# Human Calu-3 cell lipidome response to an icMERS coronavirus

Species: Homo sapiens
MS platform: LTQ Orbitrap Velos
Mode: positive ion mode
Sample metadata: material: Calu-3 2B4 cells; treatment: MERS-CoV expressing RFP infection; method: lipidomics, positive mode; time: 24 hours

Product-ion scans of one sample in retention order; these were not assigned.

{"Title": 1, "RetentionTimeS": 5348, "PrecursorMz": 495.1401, "mz_array": [95.0853, 104.9918, 109.1010, 193.0832, 217.0174, 259.0649, 327.0776, 383.1407, 435.2371, 439.2032], "intensity_array": [2, 1, 1, 1, 2, 100, 15, 41, 1, 64]}

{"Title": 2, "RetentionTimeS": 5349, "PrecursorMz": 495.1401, "mz_array": [259.0032, 383.1952, 407.3570, 413.1168, 434.3173, 435.3156, 437.3016, 439.2141, 476.3899, 477.3528], "intensity_array": [100, 4, 4, 9, 2, 14, 4, 74, 9, 18]}

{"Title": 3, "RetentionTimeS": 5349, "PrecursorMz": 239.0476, "mz_array": [116.9681, 117.9713, 138.0006, 162.0007, 179.0271, 180.9952, 182.1542, 195.0363, 196.0398, 197.0410], "intensity_array": [57, 24, 38, 18, 42, 24, 12, 43, 100, 54]}

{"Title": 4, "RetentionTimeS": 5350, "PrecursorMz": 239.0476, "mz_array": [133.0406, 179.0266, 181.0120, 182.1877, 193.1035, 195.0247, 196.0128, 197.0109, 221.1715, 222.2082], "intensity_array": [7, 100, 11, 12, 7, 32, 81, 61, 51, 6]}

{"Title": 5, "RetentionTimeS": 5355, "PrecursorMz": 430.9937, "mz_array": [98.9841, 104.9923, 184.9859, 208.9534, 210.9506, 311.2950, 312.2980, 320.9199, 343.0124, 361.0305], "intensity_array": [100, 82, 5, 50, 20, 76, 13, 9, 5, 5]}

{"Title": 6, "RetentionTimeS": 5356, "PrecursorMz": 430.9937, "mz_array": [209.0565, 237.1746, 311.3167, 318.9497, 320.9694, 349.0073, 371.2009, 373.1390, 412.4619, 413.3600], "intensity_array": [21, 27, 100, 40, 92, 53, 40, 31, 23, 66]}

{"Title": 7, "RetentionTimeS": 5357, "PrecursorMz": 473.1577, "mz_array": [104.9921, 109.0999, 116.9683, 195.0363, 237.0833, 296.9409, 305.0940, 331.1818, 361.1572, 417.2192], "intensity_array": [9, 5, 12, 100, 24, 11, 11, 6, 60, 83]}

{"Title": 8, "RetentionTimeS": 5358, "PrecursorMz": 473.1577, "mz_array": [194.9461, 237.0726, 390.9154, 413.2668, 415.2468, 417.2840, 429.1447, 437.3372, 455.4268, 456.2863], "intensity_array": [9, 100, 9, 16, 12, 83, 6, 7, 30, 11]}

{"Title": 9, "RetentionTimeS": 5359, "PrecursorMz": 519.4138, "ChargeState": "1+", "mz_array": [417.3570, 434.1435, 435.2135, 437.0809, 445.3273, 459.3429, 461.2841, 483.3874, 501.4582, 502.4714], "intensity_array": [10, 24, 25, 19, 14, 50, 25, 11, 100, 30]}

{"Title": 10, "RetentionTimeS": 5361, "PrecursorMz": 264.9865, "mz_array": [95.0851, 109.1013, 221.9928, 222.9770, 223.9785, 224.9793, 241.9877, 247.2420, 247.9721, 264.9872], "intensity_array": [1, 1, 7, 100, 38, 7, 2, 3, 2, 80]}

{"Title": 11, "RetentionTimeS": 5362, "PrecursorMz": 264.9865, "mz_array": [95.0961, 123.1187, 137.1706, 149.1315, 163.0990, 165.1164, 177.1644, 205.1114, 246.1975, 247.2010], "intensity_array": [6, 6, 6, 8, 6, 5, 9, 14, 12, 100]}

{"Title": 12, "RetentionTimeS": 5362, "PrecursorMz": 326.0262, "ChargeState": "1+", "mz_array": [98.9840, 163.0337, 223.9949, 224.9792, 233.0363, 249.9745, 266.0060, 266.9869, 267.0111, 267.9945], "intensity_array": [12, 4, 24, 58, 4, 14, 12, 100, 22, 7]}

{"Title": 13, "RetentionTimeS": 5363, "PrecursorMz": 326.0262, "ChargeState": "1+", "mz_array": [133.0621, 137.0710, 197.0620, 245.1003, 250.9513, 253.1700, 267.0035, 269.2011, 309.0620, 310.2803], "intensity_array": [9, 8, 15, 15, 25, 11, 100, 7, 35, 6]}

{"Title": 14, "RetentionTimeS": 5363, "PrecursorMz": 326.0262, "mz_array": [207.9740, 222.9940, 223.9786, 224.9793, 241.0433, 248.9735, 265.0054, 266.0062, 266.9898], "intensity_array": [1, 2, 4, 18, 1, 1, 3, 45, 100]}

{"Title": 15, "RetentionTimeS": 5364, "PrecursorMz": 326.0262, "mz_array": [241.0051, 251.1814, 263.2325, 265.8858, 267.0631, 268.1603, 290.2080, 307.2245, 308.2182, 309.2128], "intensity_array": [4, 7, 4, 100, 29, 7, 4, 22, 28, 11]}

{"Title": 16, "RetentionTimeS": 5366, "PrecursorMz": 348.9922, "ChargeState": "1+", "mz_array": [187.0237, 247.1607, 249.0696, 266.9777, 289.2129, 291.1295, 303.3246, 305.2867, 307.1819, 331.2227], "intensity_array": [13, 13, 10, 29, 27, 12, 13, 10, 12, 100]}

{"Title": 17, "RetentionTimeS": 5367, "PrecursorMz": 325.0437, "mz_array": [193.0952, 223.1053, 243.1159, 264.9530, 266.0246, 267.0597, 283.1485, 289.2578, 306.2090, 307.2036], "intensity_array": [10, 8, 10, 100, 29, 25, 12, 13, 17, 81]}

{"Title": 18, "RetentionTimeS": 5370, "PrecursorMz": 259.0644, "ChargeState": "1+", "mz_array": [148.9872, 156.9832, 174.1364, 177.0536, 198.1199, 199.1229, 201.0038, 216.9827, 241.1147, 242.1411], "intensity_array": [11, 22, 10, 20, 9, 11, 8, 100, 69, 9]}

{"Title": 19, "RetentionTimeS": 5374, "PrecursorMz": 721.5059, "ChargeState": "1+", "mz_array": [551.4379, 591.4108, 635.9927, 660.6543, 661.5735, 663.4159, 685.5195, 702.8289, 703.7625, 704.6268], "intensity_array": [24, 19, 28, 21, 80, 52, 35, 53, 100, 77]}

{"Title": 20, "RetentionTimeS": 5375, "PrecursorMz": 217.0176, "mz_array": [115.1152, 135.0383, 155.0950, 157.0560, 157.9828, 173.0579, 175.1669, 175.8439, 189.1663, 199.0424], "intensity_array": [4, 4, 25, 100, 5, 27, 6, 5, 5, 37]}

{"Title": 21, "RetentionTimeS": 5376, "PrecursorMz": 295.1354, "mz_array": [138.0006, 178.9724, 179.0273, 207.1003, 213.0114, 235.1284, 237.1101, 277.1375, 277.1686, 277.2114], "intensity_array": [58, 31, 100, 44, 32, 32, 37, 37, 28, 56]}

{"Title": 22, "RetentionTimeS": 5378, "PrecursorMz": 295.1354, "mz_array": [123.0513, 179.0091, 207.1514, 211.0684, 235.1117, 237.0979, 249.2596, 253.1620, 277.1967, 278.2351], "intensity_array": [9, 13, 10, 9, 25, 37, 10, 14, 100, 10]}

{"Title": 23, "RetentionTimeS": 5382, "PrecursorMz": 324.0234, "mz_array": [179.9916, 225.0714, 239.0412, 263.1677, 264.0795, 265.1085, 266.1172, 305.2939, 306.2683, 307.2098], "intensity_array": [9, 9, 16, 15, 62, 40, 16, 48, 100, 27]}

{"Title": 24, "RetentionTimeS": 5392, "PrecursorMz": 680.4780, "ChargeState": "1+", "mz_array": [595.3102, 596.1458, 619.8044, 620.6076, 621.4390, 622.5448, 624.5303, 636.4323, 662.6743, 663.5312], "intensity_array": [35, 15, 16, 51, 19, 41, 39, 18, 100, 68]}

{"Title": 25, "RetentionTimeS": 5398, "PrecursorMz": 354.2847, "mz_array": [103.0071, 175.0179, 269.0556, 271.9625, 294.2157, 296.2702, 297.0906, 318.2510, 336.2409, 337.2578], "intensity_array": [100, 44, 4, 3, 5, 4, 5, 3, 24, 34]}

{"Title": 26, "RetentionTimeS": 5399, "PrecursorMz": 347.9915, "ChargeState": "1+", "mz_array": [263.0555, 288.1678, 289.1208, 290.0681, 305.2957, 306.1241, 312.1419, 329.3650, 330.2507, 331.2357], "intensity_array": [42, 20, 17, 31, 19, 25, 14, 24, 100, 37]}

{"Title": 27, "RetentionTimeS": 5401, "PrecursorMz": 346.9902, "mz_array": [104.9922, 123.1173, 154.0083, 181.1116, 184.9860, 242.3028, 286.9841, 313.1864, 329.1709, 343.4240], "intensity_array": [100, 20, 17, 18, 23, 19, 25, 19, 18, 22]}

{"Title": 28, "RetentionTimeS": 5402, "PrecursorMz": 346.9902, "mz_array": [186.9916, 247.0760, 265.0532, 271.1300, 285.1660, 287.0797, 289.1646, 305.0064, 319.2883, 329.2285], "intensity_array": [19, 15, 17, 15, 13, 36, 38, 17, 18, 100]}
